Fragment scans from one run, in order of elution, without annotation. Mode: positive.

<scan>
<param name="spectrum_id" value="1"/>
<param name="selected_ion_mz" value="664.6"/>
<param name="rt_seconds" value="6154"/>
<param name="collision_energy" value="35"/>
<masses>334.5 452.5 552.3 607.6 608.3 646.7</masses>
<heights>5 2 3 1 6 100</heights>
</scan>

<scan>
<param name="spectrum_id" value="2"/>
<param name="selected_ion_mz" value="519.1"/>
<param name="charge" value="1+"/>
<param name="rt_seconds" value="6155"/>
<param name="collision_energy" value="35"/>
<masses>192.8 195.0 197.0 221.1 223.2 265.1 267.0 268.3 281.0 296.3 296.9 298.3 299.0 321.5 341.1 407.5 415.1 431.2 461.4 473.4 483.1 483.7 487.4 500.5 501.4 503.0</masses>
<heights>1 1 1 4 1 1 1 2 100 4 1 3 6 2 2 1 5 1 1 1 2 1 1 4 10 58</heights>
</scan>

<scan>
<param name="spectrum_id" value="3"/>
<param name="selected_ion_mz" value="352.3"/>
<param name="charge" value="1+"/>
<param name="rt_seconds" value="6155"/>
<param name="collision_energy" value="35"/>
<masses>123.0 137.1 212.2 299.3 317.2 335.3</masses>
<heights>1 1 1 3 8 100</heights>
</scan>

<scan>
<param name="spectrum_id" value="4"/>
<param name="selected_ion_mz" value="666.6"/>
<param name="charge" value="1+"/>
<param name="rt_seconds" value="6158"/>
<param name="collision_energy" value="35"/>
<masses>308.5 311.6 313.1 318.5 334.1 335.0 336.2 337.4 338.2 341.0 350.2 389.3 394.9 407.0 415.3 417.2 434.8 439.4 454.8 455.7 465.5 475.1 495.3 553.1 556.9 579.2 611.4 614.7 621.7 625.5 635.5 639.6 642.6 647.2 648.7 649.8</masses>
<heights>2 2 1 1 1 2 6 1 2 2 2 3 2 1 2 1 1 1 2 2 2 1 1 1 1 2 2 1 1 11 2 2 4 5 100 66</heights>
</scan>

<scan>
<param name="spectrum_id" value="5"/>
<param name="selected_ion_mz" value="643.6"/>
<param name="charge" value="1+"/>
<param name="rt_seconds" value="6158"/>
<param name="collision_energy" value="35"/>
<masses>192.9 231.2 248.5 250.3 256.4 263.4 268.2 283.3 295.0 295.8 335.4 336.4 337.4 343.2 369.8 390.3 429.7 442.4 456.9 480.6 487.3 534.2 539.4 543.0 547.6 559.2 566.3 567.1 568.2 585.4 601.6 608.8 616.5 626.4 627.3 643.7</masses>
<heights>10 23 9 8 17 14 13 12 9 15 90 90 35 10 8 12 9 8 12 10 13 19 14 11 8 9 39 28 28 14 8 32 13 100 19 8</heights>
</scan>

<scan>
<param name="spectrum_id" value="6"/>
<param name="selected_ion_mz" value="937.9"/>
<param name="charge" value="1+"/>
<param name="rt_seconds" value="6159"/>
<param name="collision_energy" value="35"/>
<masses>277.3 311.6 343.1 359.5 372.2 377.5 379.4 417.1 431.2 433.1 434.6 435.3 449.1 450.7 458.6 471.3 487.5 495.0 520.3 527.6 561.4 582.3 588.2 609.5 669.2 683.9 685.7 740.6 773.3 809.5 831.5 905.8 909.0 918.4 919.5 938.0</masses>
<heights>2 2 3 7 5 2 3 100 61 7 26 19 28 5 9 7 2 5 3 4 2 3 7 1 13 2 26 1 3 3 3 1 1 2 13 3</heights>
</scan>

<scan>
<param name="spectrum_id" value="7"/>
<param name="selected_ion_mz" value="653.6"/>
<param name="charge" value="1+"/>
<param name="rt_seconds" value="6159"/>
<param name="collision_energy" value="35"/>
<masses>186.9 190.9 201.0 204.9 215.1 219.1 229.1 233.0 243.1 257.1 271.1 299.2 313.2 319.3 327.0 333.0 341.3 351.0 355.3 356.3 369.4 371.3 373.4 383.3 384.3 389.4 390.5 401.2 402.1 406.6 407.2 420.1 599.6 600.6 635.7 636.6</masses>
<heights>7 11 32 8 13 8 13 7 6 5 5 7 9 8 8 11 11 7 21 6 17 14 8 100 30 24 5 36 7 5 6 6 7 5 21 26</heights>
</scan>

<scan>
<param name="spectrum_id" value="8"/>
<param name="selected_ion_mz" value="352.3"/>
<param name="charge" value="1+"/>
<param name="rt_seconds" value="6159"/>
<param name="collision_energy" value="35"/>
<masses>137.0 205.2 226.2 299.3 317.3 335.2</masses>
<heights>1 1 2 3 7 100</heights>
</scan>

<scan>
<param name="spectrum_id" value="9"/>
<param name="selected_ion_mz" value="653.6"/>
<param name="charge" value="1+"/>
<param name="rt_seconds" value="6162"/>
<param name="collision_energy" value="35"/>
<masses>187.0 190.9 201.0 203.2 205.0 215.2 216.9 219.0 229.0 233.1 243.1 257.2 275.1 285.2 319.4 323.2 327.3 333.4 341.3 345.1 351.0 355.3 369.3 371.4 373.1 383.3 389.3 401.1 406.9 443.3 578.6 579.7 596.2 618.4 634.8 635.6</masses>
<heights>7 7 19 4 8 12 4 11 11 5 5 8 5 4 5 5 5 9 13 5 9 28 14 16 9 100 26 31 6 5 12 9 6 7 48 56</heights>
</scan>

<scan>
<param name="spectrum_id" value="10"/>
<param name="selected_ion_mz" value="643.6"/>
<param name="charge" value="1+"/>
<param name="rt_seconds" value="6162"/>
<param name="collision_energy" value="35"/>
<masses>221.2 260.1 271.3 309.5 314.4 334.5 335.5 336.3 337.6 346.2 426.5 432.8 439.0 454.4 455.5 463.3 489.6 494.7 517.2 523.4 545.6 548.1 550.5 556.7 561.3 566.9 568.4 574.5 581.1 584.7 600.2 608.6 609.3 626.5 627.4 643.6</masses>
<heights>9 8 7 27 14 10 82 45 51 9 9 8 14 9 17 8 9 7 10 11 8 12 9 9 11 10 23 12 7 19 12 21 8 100 45 23</heights>
</scan>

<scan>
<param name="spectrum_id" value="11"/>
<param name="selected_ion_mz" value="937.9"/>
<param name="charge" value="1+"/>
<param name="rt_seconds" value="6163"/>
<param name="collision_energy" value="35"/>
<masses>275.2 293.3 303.0 345.2 355.1 415.2 417.2 431.2 433.2 435.1 446.8 449.4 451.2 458.2 489.4 625.4 636.3 653.5 654.2 664.3 669.1 683.5 685.5 724.6 737.7 748.5 788.9 797.1 839.7 854.5 876.2 877.8 919.6 920.6 921.6 937.8</masses>
<heights>5 2 4 2 3 1 100 75 12 18 1 9 3 7 1 2 2 2 3 2 2 3 27 10 3 5 1 5 5 3 1 8 16 3 5 16</heights>
</scan>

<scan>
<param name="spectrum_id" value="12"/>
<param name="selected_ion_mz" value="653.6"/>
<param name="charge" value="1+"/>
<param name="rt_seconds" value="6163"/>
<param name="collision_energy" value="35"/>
<masses>187.0 191.0 201.0 202.1 204.9 215.0 219.0 229.2 233.1 243.2 247.0 319.1 327.3 332.3 333.4 341.1 345.0 355.3 359.3 369.5 371.3 372.6 373.2 381.3 383.3 384.3 389.4 390.4 401.2 402.2 406.6 407.3 429.8 619.3 635.8 636.6</masses>
<heights>8 7 20 7 7 10 7 6 5 6 6 7 6 4 7 15 5 6 4 15 8 6 8 4 100 32 9 12 26 16 5 6 7 6 24 31</heights>
</scan>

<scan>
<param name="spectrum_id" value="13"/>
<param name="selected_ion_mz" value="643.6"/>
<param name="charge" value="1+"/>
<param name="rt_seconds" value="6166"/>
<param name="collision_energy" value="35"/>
<masses>204.2 212.9 225.3 244.2 305.4 308.5 327.2 335.4 336.3 337.3 371.3 391.3 406.0 409.4 428.5 457.5 459.4 467.5 499.4 503.6 513.4 515.5 529.5 555.5 567.5 569.4 573.2 580.0 597.5 599.5 601.7 607.0 611.6 625.5 626.5 643.7</masses>
<heights>3 3 3 4 3 6 5 100 30 4 3 4 3 4 3 4 3 4 3 4 8 3 3 4 7 14 5 6 8 3 3 3 3 38 7 7</heights>
</scan>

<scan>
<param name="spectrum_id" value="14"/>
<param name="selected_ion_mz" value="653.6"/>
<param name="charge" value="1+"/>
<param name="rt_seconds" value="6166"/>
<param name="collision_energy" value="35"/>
<masses>190.9 201.0 205.1 215.2 219.1 229.1 231.1 233.0 265.2 289.2 299.0 313.5 323.0 327.3 331.1 333.3 341.2 351.0 355.3 369.3 370.5 371.4 383.4 389.2 401.1 419.0 443.5 451.5 471.6 577.9 578.6 595.7 596.4 617.6 634.9 635.6</masses>
<heights>6 16 8 16 12 12 5 7 5 6 6 8 7 8 10 9 11 7 17 16 8 14 100 27 33 5 6 6 7 7 30 6 8 5 56 79</heights>
</scan>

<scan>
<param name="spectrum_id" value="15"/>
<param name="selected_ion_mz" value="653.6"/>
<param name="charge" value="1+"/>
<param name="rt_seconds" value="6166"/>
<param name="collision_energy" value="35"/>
<masses>186.9 191.0 201.0 205.0 214.9 218.8 229.1 233.1 243.3 257.2 265.3 289.1 299.2 327.2 333.1 341.3 355.3 356.4 369.2 370.3 371.2 372.5 373.3 383.3 384.3 389.2 390.3 401.2 402.3 406.9 429.4 580.6 594.5 619.3 635.6 636.7</masses>
<heights>8 6 17 10 13 13 10 9 6 4 5 5 7 8 12 6 19 8 11 4 10 6 9 100 28 16 10 27 11 11 6 5 5 8 24 20</heights>
</scan>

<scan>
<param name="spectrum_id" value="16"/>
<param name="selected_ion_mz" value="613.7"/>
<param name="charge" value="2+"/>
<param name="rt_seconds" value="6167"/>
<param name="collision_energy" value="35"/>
<masses>177.2 219.2 221.3 233.2 265.4 270.9 276.3 283.1 284.4 307.4 309.4 333.3 346.4 377.6 405.1 414.3 415.3 447.3 461.2 463.0 473.6 493.2 495.7 511.1 533.1 537.6 549.4 551.0 551.7 554.4 568.5 572.2 573.4 579.3 596.6 597.5</masses>
<heights>7 5 9 4 4 7 4 12 6 22 10 4 5 4 4 6 40 4 5 8 5 4 4 5 4 4 7 5 4 5 4 37 14 19 100 71</heights>
</scan>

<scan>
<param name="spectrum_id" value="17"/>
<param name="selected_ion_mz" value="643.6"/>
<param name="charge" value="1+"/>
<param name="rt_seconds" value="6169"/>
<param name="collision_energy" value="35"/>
<masses>239.2 264.8 308.4 309.4 327.2 329.1 335.4 336.4 349.3 365.4 389.5 391.5 415.3 431.6 434.3 448.9 457.7 487.4 489.1 532.5 540.5 545.3 555.4 570.8 573.5 580.5 581.6 583.2 585.7 597.3 601.5 607.5 624.7 625.6 626.5 643.8</masses>
<heights>3 3 5 8 2 3 100 24 3 5 3 2 3 6 4 3 3 4 6 3 3 5 3 4 5 6 4 3 6 7 3 4 2 37 3 11</heights>
</scan>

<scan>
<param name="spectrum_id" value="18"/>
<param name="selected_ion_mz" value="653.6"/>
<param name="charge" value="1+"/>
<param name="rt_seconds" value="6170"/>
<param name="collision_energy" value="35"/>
<masses>190.9 201.0 203.0 205.2 215.1 219.0 233.1 243.2 257.0 265.2 271.1 299.1 313.1 323.3 327.2 333.2 341.1 345.4 351.2 355.3 359.3 369.3 370.5 371.3 373.3 383.3 389.4 401.0 406.8 578.6 579.6 596.5 599.6 617.5 634.6 635.6</masses>
<heights>9 16 4 11 23 13 7 4 4 5 4 6 10 8 7 14 5 6 5 18 7 16 8 11 4 100 21 30 13 16 7 6 4 5 36 65</heights>
</scan>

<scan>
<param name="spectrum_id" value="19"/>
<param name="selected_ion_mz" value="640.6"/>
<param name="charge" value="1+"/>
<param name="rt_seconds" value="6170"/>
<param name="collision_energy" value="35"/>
<masses>187.1 229.2 238.9 260.8 265.3 271.5 282.3 283.3 308.4 309.3 310.4 311.3 333.5 335.5 369.2 370.6 371.4 372.4 374.5 376.4 387.3 388.2 389.3 390.4 407.0 408.0 430.6 564.3 573.1 591.2 594.6 604.9 611.6 612.5 621.6 622.7</masses>
<heights>5 5 5 5 11 8 54 5 48 21 4 11 61 14 24 9 12 14 5 5 8 8 55 61 34 19 5 6 6 5 36 9 13 16 100 98</heights>
</scan>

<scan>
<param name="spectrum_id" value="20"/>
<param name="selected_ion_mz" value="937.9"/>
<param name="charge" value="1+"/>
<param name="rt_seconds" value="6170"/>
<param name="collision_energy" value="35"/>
<masses>274.9 345.3 348.1 360.4 415.3 417.2 418.3 431.1 432.1 433.1 433.8 435.1 436.1 448.7 449.3 450.3 458.2 459.0 472.4 625.5 626.5 643.0 668.3 669.5 685.0 685.8 686.7 700.5 808.7 835.6 849.4 864.3 865.1 875.8 919.8 921.0</masses>
<heights>1 2 1 2 3 100 25 51 3 3 4 18 2 2 6 3 3 3 7 7 5 2 4 4 5 12 6 2 4 2 1 3 1 2 5 4</heights>
</scan>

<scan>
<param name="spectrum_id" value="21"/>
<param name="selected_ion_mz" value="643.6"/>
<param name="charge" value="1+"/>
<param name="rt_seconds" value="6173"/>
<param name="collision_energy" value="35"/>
<masses>253.1 265.1 283.2 301.3 308.3 327.1 329.5 331.4 334.8 335.4 336.4 337.8 365.4 369.3 391.4 402.5 405.2 430.3 433.3 453.4 457.6 480.9 541.5 547.1 579.8 581.6 583.5 585.5 587.7 593.5 597.7 598.9 607.3 612.0 625.5 626.4</masses>
<heights>4 2 6 4 11 2 4 3 4 100 23 3 3 3 4 4 3 4 4 4 3 4 5 4 3 3 7 7 6 3 4 3 5 4 61 3</heights>
</scan>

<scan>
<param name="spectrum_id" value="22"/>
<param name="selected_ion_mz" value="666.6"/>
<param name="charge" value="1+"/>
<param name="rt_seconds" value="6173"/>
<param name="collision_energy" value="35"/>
<masses>219.3 255.3 259.5 263.5 311.2 312.2 333.4 335.4 337.4 389.3 390.3 404.6 406.6 414.0 415.6 488.4 508.7 569.5 579.6 580.4 582.8 585.2 587.2 596.5 615.2 622.7 626.5 632.3 633.7 634.4 640.4 643.6 644.3 649.9 650.7 651.8</masses>
<heights>5 5 8 6 9 6 5 8 7 16 5 8 6 5 6 12 5 9 5 8 7 6 9 12 10 9 25 19 8 6 6 15 8 100 88 18</heights>
</scan>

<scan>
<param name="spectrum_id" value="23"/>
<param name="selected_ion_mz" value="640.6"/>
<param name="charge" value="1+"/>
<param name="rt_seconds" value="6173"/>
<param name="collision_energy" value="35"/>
<masses>205.1 219.0 221.2 253.0 268.6 282.3 283.3 309.3 312.5 333.4 335.5 369.3 371.3 372.4 387.1 389.3 390.3 406.9 408.0 431.0 437.1 441.2 526.4 555.5 559.3 563.2 564.1 577.4 581.5 594.7 608.6 611.6 612.6 621.6 622.6 640.2</masses>
<heights>8 6 5 6 6 100 5 14 6 27 5 31 15 15 10 52 51 44 15 8 5 9 7 6 10 5 9 6 6 74 6 9 7 60 84 6</heights>
</scan>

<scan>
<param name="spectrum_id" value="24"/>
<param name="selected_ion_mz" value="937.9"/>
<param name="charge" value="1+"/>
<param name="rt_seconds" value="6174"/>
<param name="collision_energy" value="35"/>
<masses>331.5 355.3 373.3 391.9 415.3 416.6 417.3 418.2 418.9 429.4 430.4 431.1 432.2 433.3 435.2 447.6 449.2 458.2 472.3 523.1 599.6 625.4 626.6 633.9 642.5 643.3 644.2 669.4 681.6 683.7 685.6 686.6 805.2 863.9 865.0 921.0</masses>
<heights>4 7 16 6 6 11 69 24 4 6 8 29 12 4 23 7 13 3 4 4 3 100 52 4 13 26 8 15 8 7 16 7 3 13 12 16</heights>
</scan>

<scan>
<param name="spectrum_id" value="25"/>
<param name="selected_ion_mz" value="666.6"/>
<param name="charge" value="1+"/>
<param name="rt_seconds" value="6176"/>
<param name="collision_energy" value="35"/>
<masses>237.1 241.4 255.1 275.1 311.5 313.3 319.4 322.1 333.4 341.8 356.3 357.5 373.3 374.8 389.3 390.5 407.1 418.4 434.7 445.4 467.9 492.6 511.1 535.1 574.2 580.8 597.5 622.7 626.1 626.8 632.2 642.8 644.2 649.8 650.7 651.7</masses>
<heights>8 7 13 9 11 6 8 6 14 14 7 9 7 10 9 7 14 6 12 9 6 8 7 8 8 13 11 8 24 13 8 13 9 100 91 8</heights>
</scan>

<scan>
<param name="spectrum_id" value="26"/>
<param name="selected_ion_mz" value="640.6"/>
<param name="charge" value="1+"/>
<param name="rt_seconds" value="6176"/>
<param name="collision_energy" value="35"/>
<masses>207.2 213.1 219.0 247.2 250.2 282.3 284.3 327.2 333.4 335.5 369.2 370.3 372.4 388.7 389.6 390.3 393.2 406.8 407.9 411.8 412.5 428.3 451.1 485.6 496.3 524.2 549.4 567.5 591.3 594.4 595.2 598.2 611.6 612.9 621.6 622.7</masses>
<heights>6 7 7 9 8 55 6 7 59 10 25 11 10 30 69 57 9 47 29 11 10 7 6 6 8 7 8 10 10 52 10 7 7 10 51 100</heights>
</scan>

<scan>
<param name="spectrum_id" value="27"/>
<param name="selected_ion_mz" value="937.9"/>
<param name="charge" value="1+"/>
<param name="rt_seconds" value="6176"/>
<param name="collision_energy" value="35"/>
<masses>317.1 372.3 373.2 391.1 400.8 413.5 414.4 417.1 418.2 429.2 430.1 431.1 431.7 432.4 433.3 434.3 435.3 449.1 449.8 458.6 472.1 596.6 625.5 626.4 642.6 643.2 644.1 666.0 666.9 669.2 685.5 700.7 799.1 864.0 865.0 920.4</masses>
<heights>2 2 7 3 2 2 3 37 15 5 2 23 2 2 2 2 10 5 2 2 3 2 100 41 17 26 10 4 2 6 10 2 2 11 7 2</heights>
</scan>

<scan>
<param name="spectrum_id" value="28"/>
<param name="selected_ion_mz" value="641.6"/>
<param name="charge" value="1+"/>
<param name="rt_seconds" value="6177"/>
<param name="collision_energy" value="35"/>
<masses>193.3 244.0 263.1 282.2 283.2 309.2 328.3 329.4 333.4 335.5 370.4 371.4 372.5 383.3 389.3 390.3 391.4 398.4 408.1 409.0 415.2 439.5 465.2 480.3 516.4 517.3 523.5 563.1 567.3 583.0 595.1 595.8 613.7 622.7 623.4 624.5</masses>
<heights>9 7 8 57 11 6 8 7 35 21 9 11 12 6 13 48 29 6 18 12 13 6 8 6 6 8 9 18 7 8 43 35 6 61 100 8</heights>
</scan>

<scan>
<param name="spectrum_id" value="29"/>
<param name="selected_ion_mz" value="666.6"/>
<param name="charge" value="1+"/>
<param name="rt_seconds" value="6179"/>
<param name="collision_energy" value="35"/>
<masses>271.0 275.1 277.2 281.8 310.3 311.4 320.3 335.6 341.1 385.2 388.5 389.4 400.5 408.0 446.1 458.5 485.5 505.4 560.6 564.4 569.7 577.7 587.7 602.4 608.5 615.0 622.5 625.4 626.5 632.6 640.3 644.1 649.0 649.8 650.6 651.7</masses>
<heights>7 6 13 16 10 13 11 12 17 7 17 8 9 31 8 11 9 13 5 9 14 12 10 8 11 12 29 14 65 9 14 22 14 95 100 18</heights>
</scan>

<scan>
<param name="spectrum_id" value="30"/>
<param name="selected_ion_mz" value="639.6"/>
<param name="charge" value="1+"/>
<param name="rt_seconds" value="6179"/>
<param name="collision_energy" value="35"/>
<masses>201.0 215.2 223.0 303.3 308.3 309.1 312.8 327.3 369.2 371.2 373.3 387.1 388.8 389.4 403.2 406.8 457.5 465.6 495.7 513.2 522.7 523.6 537.3 555.6 563.3 565.1 576.4 579.4 581.5 585.8 590.2 611.7 620.8 621.5 622.3 639.7</masses>
<heights>5 7 5 5 8 8 6 22 17 27 5 21 17 100 5 74 6 6 7 7 5 7 7 6 7 6 5 7 8 5 7 23 16 97 6 7</heights>
</scan>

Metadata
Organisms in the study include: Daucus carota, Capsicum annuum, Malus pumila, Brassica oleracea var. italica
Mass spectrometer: LTQ-FT (Thermo Fisher Scientific)
Sample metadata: isolate: KDRI2022_SE62_KP010; organism: Citrus unshiu; tissue: peeled fruit
Project: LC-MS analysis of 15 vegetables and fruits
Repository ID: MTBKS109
